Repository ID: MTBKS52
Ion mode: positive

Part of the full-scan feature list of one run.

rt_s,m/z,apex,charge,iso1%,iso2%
42,640.895,2.9e2,-,-,-
42,641.894,2.0e2,-,-,-
42,382.939,1.9e2,-,-,-
42,642.891,1.8e2,-,-,-
42,413.892,1.6e2,-,-,-
42,669.851,1.3e2,-,-,-
42,444.837,6.7e1,-,-,-
43,182.964,4.1e2,-,-,-
43,223.992,4.1e2,-,-,-
43,200.976,2.9e2,-,-,-
43,112.009,2.8e2,-,-,-
43,111.012,2.8e2,-,-,-
43,213.921,2.3e2,-,-,-
43,638.898,2.3e2,-,-,-
43,140.965,2.2e2,-,-,-
43,639.895,2.0e2,-,-,-
43,225.994,1.7e2,1,18,-
43,224.997,1.6e2,-,-,-
43,183.970,1.5e2,-,-,-
43,114.991,1.5e2,-,-,-
43,129.041,1.5e2,-,-,-
43,184.965,1.5e2,-,-,-
43,671.852,1.5e2,-,-,-
43,384.937,1.4e2,-,-,-
43,670.854,1.3e2,-,-,-
43,151.040,1.2e2,-,-,-
43,202.976,1.2e2,-,-,-
43,299.908,1.1e2,-,-,-
43,526.910,9.1e1,-,-,-
43,410.935,9.0e1,-,-,-
43,270.955,8.9e1,-,-,-
43,415.886,8.8e1,-,-,-
43,243.025,8.6e1,-,-,-
43,412.931,7.3e1,-,-,-
43,525.925,7.2e1,-,-,-
43,269.953,7.1e1,-,-,-
43,214.920,6.5e1,-,-,-
43,110.002,7.8e2,-,-,-
43,254.951,1.8e2,-,-,-
43,414.900,8.7e1,-,-,-
43,112.971,8.3e1,-,-,-
44,128.024,1.4e2,-,-,-
46,426.832,1.2e2,-,-,-
46,762.684,9.5e1,-,-,-
46,1100.535,7.7e1,-,-,-
47,528.767,2.6e2,-,-,-
47,510.797,1.7e2,-,-,-
47,358.846,1.5e2,-,-,-
47,778.656,1.5e2,-,-,-
47,862.620,1.3e2,-,-,-
47,696.695,1.1e2,-,-,-
47,864.617,1.0e2,-,-,-
47,678.721,9.5e1,-,-,-
47,1116.512,8.5e1,-,-,-
47,462.776,8.1e1,-,-,-
47,932.607,7.9e1,-,-,-
47,512.795,7.4e1,-,-,-
47,290.850,2.8e3,-,-,-
47,542.741,1.2e3,1,8,55
47,122.925,1.1e3,-,-,-
47,458.779,9.3e2,-,-,-
47,292.854,8.9e2,-,-,-
47,208.889,5.7e2,-,-,-
47,526.767,5.1e2,-,-,-
47,274.880,4.5e2,-,-,-
47,442.806,4.4e2,-,-,-
47,124.927,2.1e2,-,-,-
47,444.807,1.9e2,-,-,-
47,190.917,1.9e2,-,-,-
47,610.733,1.8e2,-,-,-
47,626.708,1.7e2,-,-,-
47,374.821,1.6e2,-,-,-
47,276.881,1.3e2,-,-,-
47,948.579,1.2e2,-,-,-
47,878.592,1.2e2,-,-,-
47,796.628,1.0e2,-,-,-
47,612.733,9.3e1,-,-,-
47,702.658,8.6e1,-,-,-
47,848.642,7.4e1,-,-,-
47,1034.543,7.4e1,-,-,-
47,1132.489,6.9e1,-,-,-
48,460.777,4.5e2,-,-,-
48,710.674,1.7e2,-,-,-
48,294.854,1.4e2,-,-,-
48,548.710,1.2e2,-,-,-
48,880.595,9.6e1,-,-,-
48,207.898,8.6e1,-,-,-
48,968.529,8.2e1,-,-,-
48,448.767,7.9e1,-,-,-
48,1024.553,6.5e1,-,-,-
49,212.853,4.3e2,-,-,-
49,185.037,4.1e2,-,-,-
50,174.899,2.0e2,-,-,-
50,184.077,1.6e2,-,-,-
50,147.079,2.3e2,-,-,-
50,305.142,1.6e2,-,-,-
51,258.118,1.7e2,-,-,-
51,148.060,6.3e2,-,-,-
51,130.050,4.5e2,1,11,-
51,102.057,1.5e2,-,-,-
